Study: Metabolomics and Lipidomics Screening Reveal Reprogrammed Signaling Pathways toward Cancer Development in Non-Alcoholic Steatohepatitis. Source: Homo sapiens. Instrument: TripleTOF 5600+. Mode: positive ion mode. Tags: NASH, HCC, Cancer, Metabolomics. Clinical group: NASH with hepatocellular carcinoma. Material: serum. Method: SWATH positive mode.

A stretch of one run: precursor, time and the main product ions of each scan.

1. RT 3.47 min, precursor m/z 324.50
98.982;265 136.076;379
137.045;753 142.938;297
153.073;233 159.027;1000
164.918;633 165.052;306
174.999;485 180.895;398
182.080;599 196.867;199
197.926;274 203.056;338
204.062;372 226.043;896
242.013;423 317.115;367

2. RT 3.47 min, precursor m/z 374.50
73.047;162 149.024;396
180.897;112 182.082;160
203.053;107 204.065;203
226.048;355 242.019;217
266.020;98 267.001;645
267.999;177 268.999;157
281.055;121 355.074;1000
356.072;330 357.065;158
371.106;449 372.105;183

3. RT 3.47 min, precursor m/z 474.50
147.066;338 207.033;312
221.087;350 226.046;404
281.055;222 295.101;293
341.020;1000 342.019;350
343.022;248 369.122;403
429.093;951 430.094;219
431.092;225 445.122;793
446.126;463 447.124;378
459.169;236 462.153;193

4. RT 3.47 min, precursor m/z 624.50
221.080;197 226.045;78
242.013;61 281.048;183
295.098;77 355.067;864
356.066;327 357.065;190
416.037;84 489.054;83
521.988;61 577.138;65
605.612;93 610.182;1000
611.179;486 612.180;431
613.178;249 614.165;124

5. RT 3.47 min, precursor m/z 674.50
112.895;408 204.065;445
221.086;444 242.018;442
257.997;273 322.825;358
341.016;391 355.067;425
356.079;319 429.092;1000
430.085;619 431.090;587
564.896;268 577.770;271
644.697;501 655.065;289
661.882;580 666.544;364

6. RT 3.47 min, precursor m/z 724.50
219.025;237 220.041;478
226.047;222 242.020;670
257.992;301 357.932;354
367.989;256 450.847;227
455.356;228 551.507;251
555.916;252 630.888;335
650.814;272 663.900;275
689.886;424 702.541;321
705.129;709 707.718;1000

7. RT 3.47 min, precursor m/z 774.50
281.046;243 282.050;216
371.104;248 580.547;231
671.746;166 714.641;171
751.746;307 754.645;333
755.786;352 758.229;1000
759.231;467 760.225;710
761.247;177 764.632;177
768.648;222 768.879;178
769.660;202 772.316;202

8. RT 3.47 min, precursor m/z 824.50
220.033;432 551.511;567
730.871;691 770.729;443
800.661;362 802.396;362
802.865;1000 803.629;453
805.808;453 807.846;914
809.605;364 810.747;455
810.916;819 812.416;551
812.638;455 817.684;365
819.686;457 822.733;458

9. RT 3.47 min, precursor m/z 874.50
259.984;779 551.513;677
579.530;757 608.578;592
643.908;487 677.773;1000
804.686;545 814.700;548
833.767;768 840.891;557
851.646;561 851.786;988
853.780;561 854.806;982
857.864;562 863.760;423
866.938;565 867.800;783

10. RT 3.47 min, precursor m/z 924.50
765.820;345 828.805;448
848.665;453 861.624;365
872.536;368 878.812;369
884.742;370 892.735;744
894.700;373 903.780;374
904.779;375 906.261;469
909.239;845 910.253;376
914.769;377 920.797;1000
922.024;662 922.720;851

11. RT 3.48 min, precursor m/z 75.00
53.002;83 53.037;94
55.054;64 56.049;53
59.050;1000 60.045;563
61.037;328 63.022;68
65.038;63 69.043;175
69.071;62 70.064;66
72.080;61 73.065;61

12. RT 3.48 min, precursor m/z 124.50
55.029;192 55.053;109
56.048;103 58.064;843
59.071;267 65.038;134
69.070;132 70.064;189
73.063;163 77.037;198
84.043;229 84.081;136
86.095;479 91.052;272
94.039;107 110.034;250
118.084;1000 119.034;516

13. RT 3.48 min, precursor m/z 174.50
70.063;107 77.037;95
91.052;443 95.048;175
107.048;81 118.084;89
119.048;469 123.043;584
136.075;1000 137.045;93
137.078;142 141.039;137
147.043;275 157.098;121
162.112;228 165.054;517
166.059;79 169.035;314

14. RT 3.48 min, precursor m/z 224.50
69.071;258 70.066;443
129.070;271 142.087;661
145.103;292 149.024;693
159.067;247 165.056;319
169.037;488 177.055;268
203.053;449 203.142;408
204.065;575 205.158;1000
206.165;256 214.093;237
219.175;621 220.182;448

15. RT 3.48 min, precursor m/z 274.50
137.045;123 149.023;1000
150.026;110 150.077;61
154.096;66 159.026;73
164.921;43 203.049;43
205.085;102 226.045;151
235.205;50

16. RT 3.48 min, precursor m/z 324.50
136.075;312 137.044;621
142.938;373 159.027;656
164.920;675 165.053;302
169.037;347 175.000;383
180.894;285 182.080;948
196.868;266 197.929;280
199.167;248 203.052;553
204.061;413 226.045;1000
291.218;247 301.141;344

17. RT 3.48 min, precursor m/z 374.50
73.047;199 149.022;543
180.895;160 182.083;175
203.052;120 204.062;178
226.045;392 242.020;205
250.966;104 266.998;641
267.999;172 268.994;157
281.054;211 355.069;1000
356.069;446 357.068;322
371.104;484 372.099;271

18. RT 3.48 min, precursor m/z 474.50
147.064;231 207.032;205
221.083;358 226.044;429
242.015;216 281.052;227
295.101;258 341.019;1000
342.018;427 343.018;276
369.121;279 429.090;596
430.087;288 431.088;176
445.118;984 446.119;295
447.119;340 459.171;152

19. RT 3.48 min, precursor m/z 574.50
164.919;395 180.897;323
196.871;393 207.027;344
226.048;743 231.118;363
234.982;327 242.017;1000
344.892;492 354.766;403
354.909;449 367.987;407
512.925;480 537.904;307
551.210;436 551.851;498
563.862;476 566.541;315

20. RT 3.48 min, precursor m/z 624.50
147.068;80 221.088;249
222.083;110 226.048;145
242.019;114 257.999;81
267.000;195 281.056;178
295.110;121 355.073;759
356.076;240 357.073;149
371.106;98 609.604;165
610.182;1000 611.182;333
612.187;396 613.197;206

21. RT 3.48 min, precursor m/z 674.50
220.038;285 221.092;340
242.023;319 341.018;558
355.071;433 356.059;342
383.278;354 429.095;1000
430.098;852 480.836;368
487.064;317 578.863;230
619.876;239 620.949;477
637.837;242 639.915;242
662.932;308 668.945;434

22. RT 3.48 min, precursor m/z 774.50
112.894;230 226.044;234
242.012;367 281.044;230
282.061;229 383.955;231
531.025;269 579.523;234
731.845;263 754.687;267
756.438;268 756.597;375
758.205;569 758.253;1000
759.209;647 760.215;378
761.209;298 772.658;379

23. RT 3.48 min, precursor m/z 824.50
219.023;219 242.014;203
429.094;191 626.716;323
738.316;200 747.878;353
773.805;205 775.786;205
787.798;258 802.628;365
804.882;316 806.337;209
806.690;261 810.772;1000
812.670;210 813.640;578
816.221;318 822.742;449

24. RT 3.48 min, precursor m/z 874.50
114.891;563 226.043;470
242.018;1000 551.507;779
573.919;701 577.521;662
578.537;851 579.544;845
580.532;379 593.540;622
675.873;409 712.641;420
835.918;455 837.748;455
850.794;459 857.913;857
867.736;463 867.886;463

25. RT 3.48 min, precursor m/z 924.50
112.896;193 219.028;41
220.040;41 242.012;325
257.983;67 707.937;294
749.695;151 776.593;231
783.898;232 906.277;583
906.847;167 907.281;1000
922.037;504

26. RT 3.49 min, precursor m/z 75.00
53.001;152 53.037;86
55.053;151 56.048;56
57.056;62 58.065;45
59.050;1000 60.043;513
61.038;411 65.037;63
69.042;203 70.064;62
73.062;77

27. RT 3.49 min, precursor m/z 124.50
55.028;167 56.050;124
58.065;767 59.051;150
59.073;240 65.039;187
69.071;156 70.065;244
77.038;108 81.071;109
84.045;238 86.097;617
91.054;310 110.035;304
118.087;1000 119.035;564
119.088;114 121.032;108

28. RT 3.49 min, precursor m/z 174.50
70.064;93 77.037;90
91.053;380 95.048;158
118.084;68 119.049;482
120.051;81 123.043;529
136.075;1000 137.046;69
137.078;141 141.040;102
147.044;264 157.096;122
162.113;205 165.055;488
166.057;108 169.035;290

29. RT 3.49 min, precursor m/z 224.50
70.063;292 77.038;139
91.052;138 129.069;199
142.083;466 149.021;500
164.920;156 165.057;234
169.035;208 177.129;154
203.052;353 203.140;160
204.061;451 205.158;1000
206.164;161 207.032;164
219.174;311 220.182;372

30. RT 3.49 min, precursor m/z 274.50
121.028;64 137.046;137
149.022;1000 150.025;103
150.077;89 154.095;71
159.027;100 164.923;40
205.087;78 226.045;138
235.205;44

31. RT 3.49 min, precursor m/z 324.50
136.076;297 137.045;868
142.937;367 159.027;767
164.919;511 174.998;401
180.894;369 182.080;711
197.928;279 203.048;471
204.063;375 226.043;1000
227.050;225 242.018;415
270.961;212 301.143;260
309.129;226 314.203;199

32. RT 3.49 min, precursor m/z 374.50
73.047;171 149.023;339
180.895;127 182.081;219
199.926;101 203.054;144
204.063;241 226.045;361
242.020;148 267.001;761
268.001;173 268.997;192
281.051;108 355.070;1000
356.067;481 357.070;191
371.101;484 372.104;148

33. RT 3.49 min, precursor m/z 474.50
147.065;218 207.034;272
221.082;368 226.044;430
242.018;182 281.050;199
295.104;193 341.019;1000
342.019;328 343.019;156
369.124;292 429.090;558
430.090;240 445.122;855
446.123;396 447.123;293
459.174;164 462.147;221

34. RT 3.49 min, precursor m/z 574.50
180.892;480 221.084;1000
222.086;325 226.041;724
234.976;336 242.023;533
250.945;303 258.003;331
296.941;494 322.826;295
338.796;730 356.765;311
367.975;418 383.951;320
551.503;999 556.829;257
565.493;324 566.346;259

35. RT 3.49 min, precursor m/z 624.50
112.896;88 207.032;72
221.083;202 226.046;72
242.018;68 266.996;129
281.047;182 355.069;661
356.072;251 357.065;185
400.988;87 402.989;83
579.822;89 606.921;71
610.183;1000 611.185;651
612.184;283 613.185;247

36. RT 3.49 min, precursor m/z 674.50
221.083;349 226.046;372
242.018;313 281.045;416
341.018;804 342.029;416
355.066;664 429.092;1000
430.090;731 431.092;342
434.894;342 495.425;469
499.981;366 517.875;426
525.841;483 654.534;359
656.577;603 670.593;424

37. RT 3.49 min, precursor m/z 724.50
219.026;368 220.029;344
242.021;1000 257.991;401
338.800;360 429.085;333
510.845;721 529.955;571
537.799;329 579.895;342
615.888;352 666.821;641
704.614;376 704.899;427
712.573;378 721.547;576
722.570;430 722.625;286

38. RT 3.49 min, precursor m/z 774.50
112.894;216 257.993;163
281.055;292 355.069;245
743.682;157 754.856;158
757.767;158 758.216;1000
758.265;319 758.532;240
759.213;939 761.221;760
764.038;199 764.832;181
765.659;319 766.601;159
768.910;160 770.587;160

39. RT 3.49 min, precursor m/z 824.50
112.894;256 242.019;852
258.000;206 355.063;363
429.098;300 524.465;219
577.505;307 660.846;575
730.818;259 736.793;260
753.873;263 772.690;178
802.849;1000 804.938;725
805.736;453 811.675;273
812.335;273 814.857;273

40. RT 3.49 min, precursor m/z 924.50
754.815;411 815.853;427
872.927;619 890.236;447
902.790;540 903.703;900
905.771;541 906.284;541
906.831;541 907.254;858
910.286;361 910.830;723
912.282;452 912.672;362
913.732;362 913.801;362
914.287;362 922.001;1000

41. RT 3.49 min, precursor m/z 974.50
219.030;136 773.907;256
799.758;130 824.626;198
824.906;265 855.834;202
865.724;271 875.825;136
880.567;205 922.209;210
936.528;212 948.672;284
951.554;142 952.669;356
953.779;214 956.758;214
960.768;1000 968.676;215

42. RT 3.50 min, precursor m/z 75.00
51.022;65 53.000;133
53.039;84 55.054;64
56.051;90 58.063;88
59.051;1000 60.045;800
60.080;62 61.038;505
65.038;92 69.042;84
70.062;48 72.080;65
73.063;53

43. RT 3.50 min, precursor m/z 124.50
56.050;119 58.066;816
59.049;221 59.072;177
65.039;193 70.065;263
77.039;173 84.045;237
84.080;159 86.097;511
91.054;327 110.035;181
114.062;125 116.072;122
118.086;1000 119.036;500
119.088;116 121.028;119

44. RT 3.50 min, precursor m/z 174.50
70.065;99 77.039;122
91.054;473 95.050;196
107.050;93 119.049;530
123.045;560 136.077;1000
137.047;79 137.079;139
141.041;99 147.046;211
152.011;75 157.098;103
162.113;206 165.056;496
166.060;109 169.038;204

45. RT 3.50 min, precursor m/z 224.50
70.064;273 129.069;267
140.998;155 142.084;408
145.098;163 149.021;633
159.063;198 164.917;160
165.053;193 169.034;279
201.087;152 203.051;470
203.141;248 204.061;611
205.158;1000 217.108;215
219.174;431 220.178;435

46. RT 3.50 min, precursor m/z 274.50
57.069;47 121.027;43
137.044;105 149.022;1000
150.026;145 150.076;78
154.092;63 159.025;75
161.095;41 205.085;85
226.042;137 235.203;46

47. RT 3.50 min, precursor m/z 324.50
132.100;250 136.074;338
137.046;761 142.936;427
159.026;450 164.921;830
165.053;492 175.002;616
180.895;384 182.080;1000
197.926;335 203.051;620
204.062;547 207.028;424
226.047;900 227.054;266
242.020;427 301.144;341

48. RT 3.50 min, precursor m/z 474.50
147.065;190 207.031;255
221.083;262 226.043;247
281.049;171 295.102;219
341.014;832 342.017;384
343.012;204 369.119;340
429.087;603 430.093;248
431.088;237 445.118;1000
446.123;328 447.119;364
459.171;168 463.153;150

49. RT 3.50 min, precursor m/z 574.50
221.087;450 226.045;1000
239.239;321 242.024;940
257.994;334 295.102;340
297.112;398 338.915;576
355.068;328 367.972;289
378.004;404 379.144;584
383.959;365 425.928;310
431.904;384 526.754;477
552.228;382 553.544;328

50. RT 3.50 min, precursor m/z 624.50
221.086;202 226.046;119
267.002;80 281.055;89
355.071;476 356.071;200
357.069;129 358.072;68
371.107;87 403.964;68
442.922;72 609.470;76
610.186;1000 611.186;654
612.179;625 613.187;130
613.557;89 614.178;93

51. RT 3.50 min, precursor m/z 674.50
176.063;337 220.037;358
221.086;414 226.047;454
242.021;300 341.021;558
355.067;500 429.087;1000
430.084;226 430.101;250
431.098;275 446.119;405
510.775;217 519.000;328
534.862;222 544.995;224
654.562;368 663.404;247

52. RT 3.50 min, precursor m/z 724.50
112.896;500 203.056;424
220.039;631 226.043;547
242.022;1000 257.992;791
367.975;733 671.850;999
683.883;504 701.264;450
701.510;450 702.822;450
704.896;564 705.113;451
705.873;677 708.673;452
714.852;454 718.118;455

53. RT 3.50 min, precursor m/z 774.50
219.023;359 242.020;322
452.820;310 467.374;394
503.121;324 523.437;441
728.037;260 735.519;261
752.942;396 755.653;463
755.863;500 757.630;530
758.214;770 758.266;365
759.222;1000 760.219;801
763.819;266 767.062;267

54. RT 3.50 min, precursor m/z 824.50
219.024;1000 220.040;751
242.022;614 660.842;790
663.804;504 770.853;543
780.675;472 784.782;704
794.721;472 801.682;673
802.643;477 806.698;555
810.777;522 811.743;796
815.699;603 817.713;639
822.749;766 822.831;604

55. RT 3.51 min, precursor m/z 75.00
53.003;147 54.002;44
55.054;76 56.049;71
58.062;52 59.049;1000
60.043;604 61.034;382
65.037;106 67.053;47
69.043;196 70.064;60

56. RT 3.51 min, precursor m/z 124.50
55.027;141 55.054;142
58.066;840 59.049;269
59.072;217 65.039;232
69.071;255 70.066;232
77.038;176 79.055;182
84.045;248 84.081;178
86.097;752 91.055;339
94.039;126 110.036;210
118.086;1000 119.038;489

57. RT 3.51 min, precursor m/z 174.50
70.065;109 77.039;126
91.055;371 95.051;204
107.050;77 119.049;513
120.051;77 123.045;579
136.077;1000 137.080;132
141.042;80 147.046;219
149.026;74 152.010;79
157.100;74 162.113;156
165.056;455 169.038;206

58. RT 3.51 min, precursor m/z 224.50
70.064;300 91.051;231
129.067;260 136.074;182
142.085;527 145.102;232
149.021;391 149.131;236
159.063;193 165.056;226
169.033;308 182.082;161
203.051;489 203.145;267
204.062;646 205.158;1000
219.174;428 220.180;394

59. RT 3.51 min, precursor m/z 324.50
132.102;222 136.078;360
137.048;545 142.941;362
159.027;933 164.921;706
165.056;620 175.001;296
180.893;300 182.082;798
197.928;417 203.051;628
204.066;362 220.038;215
226.046;1000 242.019;564
301.142;250 302.140;210

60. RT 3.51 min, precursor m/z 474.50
147.063;415 207.031;293
221.083;448 223.072;168
226.045;388 242.021;157
281.050;332 295.094;265
341.017;1000 342.022;286
343.017;236 369.122;287
429.084;734 430.088;329
431.086;296 445.118;887
446.116;526 447.119;378
